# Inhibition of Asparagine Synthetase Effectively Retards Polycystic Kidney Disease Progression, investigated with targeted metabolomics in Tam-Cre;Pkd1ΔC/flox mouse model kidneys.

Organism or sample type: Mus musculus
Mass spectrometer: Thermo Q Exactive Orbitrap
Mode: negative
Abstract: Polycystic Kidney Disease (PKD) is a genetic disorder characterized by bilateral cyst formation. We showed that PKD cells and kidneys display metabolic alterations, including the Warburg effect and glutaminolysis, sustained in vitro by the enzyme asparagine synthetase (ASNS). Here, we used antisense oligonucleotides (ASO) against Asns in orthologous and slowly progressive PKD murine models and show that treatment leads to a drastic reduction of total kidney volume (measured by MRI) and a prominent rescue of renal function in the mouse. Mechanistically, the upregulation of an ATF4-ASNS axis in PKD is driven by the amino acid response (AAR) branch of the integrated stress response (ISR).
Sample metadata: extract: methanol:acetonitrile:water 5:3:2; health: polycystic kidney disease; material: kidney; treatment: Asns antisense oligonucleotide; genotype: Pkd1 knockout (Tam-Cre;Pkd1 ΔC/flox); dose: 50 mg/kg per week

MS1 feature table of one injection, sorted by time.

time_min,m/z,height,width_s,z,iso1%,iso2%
2.52,240.059,1.2e5,1,-,-,-
2.52,437.291,8.1e4,1,-,-,-
2.52,589.336,8.0e4,11,-,-,-
2.52,185.046,6.7e4,2,-,-,-
2.52,806.498,6.6e4,19,-,-,-
2.52,614.563,6.1e4,10,-,-,-
2.53,223.028,3.0e5,1,-,-,-
2.53,165.041,1.4e5,2,-,-,-
2.53,271.119,1.1e5,7,-,-,-
2.53,871.534,1.0e5,3,-,-,-
2.53,712.490,6.9e4,6,-,-,-
2.53,808.511,6.2e4,2,-,-,-
2.53,405.286,9.4e4,4,-,-,-
2.53,287.114,8.3e4,18,-,-,-
2.53,397.333,7.4e4,2,-,-,-
2.53,241.108,6.4e4,8,-,-,-
2.53,725.493,5.9e4,3,-,-,-
2.53,161.914,5.8e4,7,-,-,-
2.54,136.863,1.7e5,2,-,-,-
2.54,687.578,1.1e5,5,1,63,-
2.54,459.351,1.1e5,25,-,-,-
2.54,99.045,7.6e4,3,-,-,-
2.54,489.362,5.6e4,4,-,-,-
2.54,361.260,1.6e5,1,-,-,-
2.54,383.317,1.0e5,2,-,-,-
2.54,143.035,7.0e4,2,-,-,-
2.54,372.294,7.0e4,4,-,-,-
2.54,898.491,6.0e4,11,-,-,-
2.54,276.030,5.7e4,2,-,-,-
2.54,227.129,5.2e4,2,-,-,-
2.55,543.481,5.9e5,2,1,41,-
2.55,285.244,5.7e4,1,-,-,-
2.55,227.093,7.7e4,18,-,-,-
2.55,201.113,7.2e4,11,-,-,-
2.55,95.952,6.3e4,18,-,-,-
2.55,341.197,5.9e4,8,-,-,-
2.55,389.347,5.5e4,4,-,-,-
2.56,366.222,5.3e5,1,-,-,-
2.56,339.291,5.0e5,1,1,19,-
2.56,501.282,3.8e5,3,-,-,-
2.56,859.534,3.2e5,4,1,49,-
2.56,389.288,2.4e5,8,-,-,-
2.56,187.098,1.6e5,3,-,-,-
2.56,443.302,1.6e5,1,-,-,-
2.56,404.328,6.7e4,3,-,-,-
2.56,902.522,6.6e4,4,-,-,-
2.56,569.283,6.1e4,2,-,-,-
2.56,820.598,5.4e4,6,-,-,-
2.56,160.937,1.1e5,5,-,-,-
2.56,461.349,9.5e4,4,-,-,-
2.56,199.134,6.8e4,3,-,-,-
2.56,116.035,5.7e4,2,-,-,-
2.56,437.291,1.9e5,1,-,-,-
2.56,470.287,6.3e4,3,-,-,-
2.56,791.542,6.3e4,1,-,-,-
2.56,101.061,5.3e4,2,-,-,-
2.57,136.892,5.1e5,2,-,-,-
2.57,385.100,4.3e5,2,-,-,-
2.57,366.223,3.6e5,1,-,-,-
2.57,325.079,3.3e5,2,-,-,-
2.57,413.247,6.2e4,1,-,-,-
2.57,387.097,5.7e4,1,-,-,-
2.57,583.422,5.6e4,1,-,-,-
2.57,816.533,5.5e4,2,-,-,-
2.57,271.082,6.9e4,2,-,-,-
2.58,607.513,3.7e5,2,1,37,-
2.58,413.291,1.2e5,1,-,-,-
2.58,481.302,6.9e4,13,-,-,-
2.58,189.040,5.5e4,1,-,-,-
2.58,695.312,4.5e5,1,1,40,-
2.58,698.286,2.0e5,1,-,-,-
2.58,136.863,2.0e5,2,-,-,-
2.58,633.437,1.6e5,1,-,-,-
2.58,173.082,1.4e5,5,-,-,-
2.58,161.046,7.2e4,7,-,-,-
2.58,169.051,7.0e4,8,-,-,-
2.58,161.914,6.5e4,3,-,-,-
2.58,430.215,6.3e4,2,-,-,-
2.58,96.009,5.7e4,2,-,-,-
2.58,525.201,5.7e4,7,-,-,-
2.59,801.626,3.5e5,1,1,67,-
2.59,283.243,2.1e5,1,-,-,-
2.59,655.473,2.0e5,1,-,-,-
2.59,73.059,1.3e5,1,-,-,-
2.59,671.268,1.3e5,1,-,-,-
2.59,171.103,3.3e5,2,-,-,-
2.60,99.926,2.2e5,39,-,-,-
2.60,342.273,1.8e5,3,-,-,-
2.60,128.035,1.2e5,6,-,-,-
2.60,114.020,1.0e5,25,-,-,-
2.60,512.290,7.0e4,26,-,-,-
2.60,243.124,6.9e4,11,-,-,-
2.60,769.502,6.5e5,3,-,-,-
2.60,389.295,6.4e5,15,-,-,-
2.60,843.539,5.7e5,3,-,-,-
2.60,297.153,5.5e5,52,-,-,-
2.60,569.497,4.4e5,1,1,46,-
2.60,773.533,4.0e5,4,-,-,-
2.60,106.041,4.0e5,2,-,-,-
2.60,429.214,3.6e5,1,-,-,-
2.60,135.895,3.5e5,5,-,-,-
2.60,869.555,3.3e5,2,-,-,-
2.60,180.034,2.5e5,22,-,-,-
2.60,441.263,2.3e5,1,-,-,-
2.60,781.502,1.6e5,6,-,-,-
2.60,231.087,1.5e5,2,-,-,-
2.60,255.088,1.5e5,4,-,-,-
2.60,355.286,1.3e5,1,-,-,-
2.60,160.937,1.2e5,5,-,-,-
2.60,375.278,1.1e5,6,-,-,-
2.60,123.902,1.1e5,8,-,-,-
2.60,313.165,1.0e5,3,-,-,-
2.60,845.546,9.9e4,3,-,-,-
2.60,671.566,9.7e4,3,-,-,-
2.60,199.007,9.4e4,4,-,-,-
2.60,168.989,9.1e4,12,-,-,-
2.60,538.377,8.9e4,5,-,-,-
2.60,725.494,8.9e4,2,-,-,-
2.60,780.519,8.7e4,4,-,-,-
2.60,101.062,8.4e4,1,-,-,-
2.60,487.419,8.3e4,3,-,-,-
2.60,551.363,8.3e4,28,-,-,-
2.60,199.098,8.2e4,12,-,-,-
2.60,103.040,7.9e4,16,-,-,-
2.60,611.329,7.8e4,7,-,-,-
2.60,285.083,7.4e4,5,-,-,-
2.60,169.087,7.4e4,19,-,-,-
2.60,124.007,7.2e4,15,-,-,-
2.60,313.275,7.1e4,2,-,-,-
2.60,331.140,7.1e4,6,-,-,-
2.60,175.061,6.5e4,6,-,-,-
2.60,808.517,6.4e4,7,-,-,-
2.60,249.078,5.9e4,4,-,-,-
2.60,744.497,5.5e4,3,-,-,-
2.60,115.076,5.3e4,6,-,-,-
2.60,287.150,5.2e4,3,-,-,-
2.60,78.919,5.1e5,36,-,-,-
2.60,136.863,1.8e5,2,-,-,-
2.60,387.275,1.1e5,1,-,-,-
2.60,152.002,8.5e4,4,-,-,-
2.60,718.482,7.4e4,14,-,-,-
2.60,866.464,6.6e4,2,-,-,-
2.60,513.355,6.5e4,4,-,-,-
2.60,599.380,5.2e4,4,-,-,-
2.61,299.259,2.0e5,2,-,-,-
2.61,157.087,1.7e5,2,-,-,-
2.61,99.009,6.2e4,21,-,-,-
2.61,233.103,5.6e4,2,-,-,-
2.62,870.559,1.0e5,3,-,-,-
2.62,724.485,8.0e4,2,-,-,-
2.62,115.004,7.7e4,10,-,-,-
2.62,389.326,5.9e5,19,-,-,-
2.62,593.373,4.9e5,53,-,-,-
2.62,844.542,3.0e5,4,-,-,-
2.62,213.077,1.1e5,15,-,-,-
2.62,303.109,7.4e4,2,-,-,-
2.62,445.336,7.1e4,4,-,-,-
2.62,313.079,6.6e4,3,-,-,-
2.62,223.028,6.3e4,4,-,-,-
2.62,128.933,6.1e4,4,-,-,-
2.63,571.513,9.3e4,2,-,-,-
2.63,266.151,7.4e4,7,-,-,-
2.63,269.212,6.1e4,9,-,-,-
2.63,185.046,5.4e4,4,-,-,-
2.63,173.118,5.2e4,5,-,-,-
2.63,413.291,1.9e5,2,-,-,-
2.63,241.217,1.9e5,2,-,-,-
2.63,117.056,1.2e5,33,-,-,-
2.63,395.293,6.9e4,4,-,-,-
2.63,409.332,5.6e4,2,-,-,-
2.63,419.338,5.3e4,3,-,-,-
2.64,390.329,1.0e5,3,-,-,-
2.64,117.933,8.1e4,2,-,-,-
2.64,265.217,2.8e5,2,1,22,-
2.64,595.513,7.1e4,1,-,-,-
2.64,261.985,5.9e4,5,-,-,-
2.64,404.328,5.5e4,6,-,-,-
2.65,397.333,2.4e5,4,1,24,-
2.65,585.364,1.4e5,3,1,42,-
2.65,313.238,9.7e4,3,-,-,-
2.65,87.020,5.5e4,2,-,-,-
2.65,297.244,2.8e5,2,1,34,-
2.65,782.497,2.3e5,4,-,-,-
2.65,789.507,2.2e5,6,1,50,-
2.65,136.863,1.9e5,2,-,-,-
2.65,461.312,1.4e5,3,-,-,-
2.65,807.519,1.1e5,3,-,-,-
2.65,795.518,9.3e4,7,-,-,-
2.65,864.449,9.0e4,3,-,-,-
2.65,353.306,8.7e4,1,-,-,-
2.65,787.532,7.8e4,1,-,-,-
2.65,838.560,7.8e4,3,-,-,-
2.65,366.221,7.5e4,5,-,-,-
2.65,241.108,7.4e4,4,-,-,-
2.65,451.325,7.1e4,9,-,-,-
2.65,405.286,6.3e4,7,-,-,-
2.65,627.539,5.9e4,2,-,-,-
2.65,418.300,5.5e4,5,-,-,-
2.65,727.628,5.3e4,2,-,-,-
2.65,132.868,6.0e5,4,-,-,-
